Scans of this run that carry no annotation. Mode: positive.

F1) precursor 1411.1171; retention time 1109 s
minor, 5–25 %: m/z 721.6064
major, 25–60 %: m/z 703.6989 / 704.6604 / 705.6298 / 706.6228 / 708.5938 / 889.5571
dominant, > 60 %: m/z 707.6003 / 890.6313 / 891.6202

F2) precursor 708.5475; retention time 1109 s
minor, 5–25 %: m/z 186.0789
major, 25–60 %: m/z 185.0781
dominant, > 60 %: m/z 184.0745

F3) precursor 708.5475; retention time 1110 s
minor, 5–25 %: m/z 186.0693
major, 25–60 %: m/z 185.0641
dominant, > 60 %: m/z 184.0636

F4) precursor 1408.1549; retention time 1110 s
trace, ≤ 5 %: m/z 719.7452 / 807.7728 / 1349.2178
minor, 5–25 %: m/z 702.9090
major, 25–60 %: m/z 705.5491 / 886.4991 / 888.5957
dominant, > 60 %: m/z 703.6217 / 704.6129 / 887.6134

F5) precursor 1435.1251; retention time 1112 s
trace, ≤ 5 %: m/z 717.6494
minor, 5–25 %: m/z 746.6347 / 747.6381 / 914.7596
major, 25–60 %: m/z 703.5414 / 704.5765
dominant, > 60 %: m/z 732.5156 / 733.5767 / 915.6489 / 916.6326

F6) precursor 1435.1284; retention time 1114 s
trace, ≤ 5 %: m/z 685.5225 / 717.6443
minor, 5–25 %: m/z 746.5370 / 915.0265
dominant, > 60 %: m/z 703.5290 / 732.5170 / 915.6449

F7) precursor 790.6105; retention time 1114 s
trace, ≤ 5 %: m/z 604.5919
minor, 5–25 %: m/z 262.3039 / 524.4283 / 591.5998 / 605.6164 / 610.5060 / 628.6955
major, 25–60 %: m/z 183.9970
dominant, > 60 %: m/z 649.5051 / 732.4886

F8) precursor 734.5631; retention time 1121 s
minor, 5–25 %: m/z 186.0730
major, 25–60 %: m/z 185.0523
dominant, > 60 %: m/z 184.0741

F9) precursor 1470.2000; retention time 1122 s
trace, ≤ 5 %: m/z 733.6561 / 752.6854 / 916.7172 / 921.7411 / 1411.1536
minor, 5–25 %: m/z 746.5948 / 914.4940
dominant, > 60 %: m/z 732.5935 / 738.6466 / 915.6409

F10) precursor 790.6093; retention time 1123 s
trace, ≤ 5 %: m/z 524.6003
minor, 5–25 %: m/z 591.7214 / 605.7003
major, 25–60 %: m/z 184.0675 / 649.5510
dominant, > 60 %: m/z 732.5795

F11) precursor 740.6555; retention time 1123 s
minor, 5–25 %: m/z 185.9836 / 599.5579 / 722.5965
major, 25–60 %: m/z 184.9836
dominant, > 60 %: m/z 183.9900

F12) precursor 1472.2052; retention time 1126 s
minor, 5–25 %: m/z 747.6389
major, 25–60 %: m/z 732.6860 / 734.6183 / 738.7277 / 740.6871 / 915.5707
dominant, > 60 %: m/z 733.6450 / 739.7089 / 916.6873 / 917.6606

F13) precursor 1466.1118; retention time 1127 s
trace, ≤ 5 %: m/z 915.6886 / 917.7961
minor, 5–25 %: m/z 746.6008 / 747.6643 / 748.6727 / 916.7069 / 1407.1667
major, 25–60 %: m/z 734.6586
dominant, > 60 %: m/z 732.5985 / 733.6521

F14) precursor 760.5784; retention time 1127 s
trace, ≤ 5 %: m/z 186.0842 / 577.5862
minor, 5–25 %: m/z 185.0347 / 700.7638
dominant, > 60 %: m/z 184.0195 / 701.6060

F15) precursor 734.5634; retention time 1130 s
trace, ≤ 5 %: m/z 482.4934
minor, 5–25 %: m/z 186.0699
major, 25–60 %: m/z 185.0629
dominant, > 60 %: m/z 184.0661

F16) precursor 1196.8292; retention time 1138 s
major, 25–60 %: m/z 565.2375 / 619.2940 / 677.3624 / 733.4263
dominant, > 60 %: m/z 219.1756 / 563.2311 / 564.2341 / 620.2970 / 676.3600 / 732.4218

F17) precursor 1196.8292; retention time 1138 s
major, 25–60 %: m/z 676.5065 / 729.4315 / 731.4099 / 787.2839
dominant, > 60 %: m/z 730.3402 / 732.4741 / 785.2183 / 786.2513 / 841.3560 / 842.3705

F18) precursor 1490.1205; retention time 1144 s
trace, ≤ 5 %: m/z 915.6808
minor, 5–25 %: m/z 731.9620 / 746.5768 / 772.6708 / 941.6052 / 1431.2441
dominant, > 60 %: m/z 732.6061 / 758.5791

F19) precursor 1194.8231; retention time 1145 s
minor, 5–25 %: m/z 783.9700 / 899.6879
major, 25–60 %: m/z 563.3577 / 619.3937 / 675.4474 / 897.2351
dominant, > 60 %: m/z 729.2828 / 731.4970 / 785.2015 / 841.1272

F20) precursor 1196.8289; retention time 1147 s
major, 25–60 %: m/z 565.2404 / 619.2968 / 620.3018 / 788.5016 / 789.5011
dominant, > 60 %: m/z 219.1765 / 563.2309 / 564.2313 / 676.3661 / 733.4304

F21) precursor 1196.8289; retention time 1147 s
major, 25–60 %: m/z 676.3514 / 730.2777 / 785.1119 / 787.2996 / 841.4340 / 843.4323
dominant, > 60 %: m/z 731.3527 / 732.4190 / 786.2256 / 842.3629

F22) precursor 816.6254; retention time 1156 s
trace, ≤ 5 %: m/z 756.7142
minor, 5–25 %: m/z 675.6241 / 757.9493
dominant, > 60 %: m/z 631.6226 / 758.6482

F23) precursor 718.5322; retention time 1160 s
minor, 5–25 %: m/z 575.6343 / 576.7552
dominant, > 60 %: m/z 577.6143

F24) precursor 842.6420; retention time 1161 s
trace, ≤ 5 %: m/z 558.2943 / 659.5819 / 782.5694
minor, 5–25 %: m/z 184.1010 / 657.5512 / 701.6501 / 760.6180
major, 25–60 %: m/z 783.5497
dominant, > 60 %: m/z 784.6660

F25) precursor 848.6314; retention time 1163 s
minor, 5–25 %: m/z 441.2360 / 564.2720 / 566.2638 / 605.5377 / 665.5782 / 747.5375 / 789.5683
dominant, > 60 %: m/z 780.6471 / 790.6315 / 848.6422

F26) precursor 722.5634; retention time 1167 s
minor, 5–25 %: m/z 186.0789 / 722.5591
major, 25–60 %: m/z 185.0781
dominant, > 60 %: m/z 184.0745

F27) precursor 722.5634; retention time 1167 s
trace, ≤ 5 %: m/z 705.5326
minor, 5–25 %: m/z 186.0425 / 598.5532
major, 25–60 %: m/z 185.0298
dominant, > 60 %: m/z 184.0266

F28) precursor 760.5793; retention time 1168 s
minor, 5–25 %: m/z 185.0780 / 186.0788
dominant, > 60 %: m/z 184.0744

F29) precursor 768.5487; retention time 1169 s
trace, ≤ 5 %: m/z 95.0857 / 109.1016 / 185.0780 / 340.2953
minor, 5–25 %: m/z 627.5280
major, 25–60 %: m/z 563.5062 / 709.4808
dominant, > 60 %: m/z 146.9826 / 184.0743 / 585.4883

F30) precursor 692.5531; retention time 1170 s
minor, 5–25 %: m/z 186.0788 / 692.5569
major, 25–60 %: m/z 185.0780
dominant, > 60 %: m/z 184.0743

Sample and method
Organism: Homo sapiens
MS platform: LTQ Orbitrap Velos
Strain: HEK293T
Time: 48 h
Material: cells
Treatment: viral protein orf7b plasmid
Title: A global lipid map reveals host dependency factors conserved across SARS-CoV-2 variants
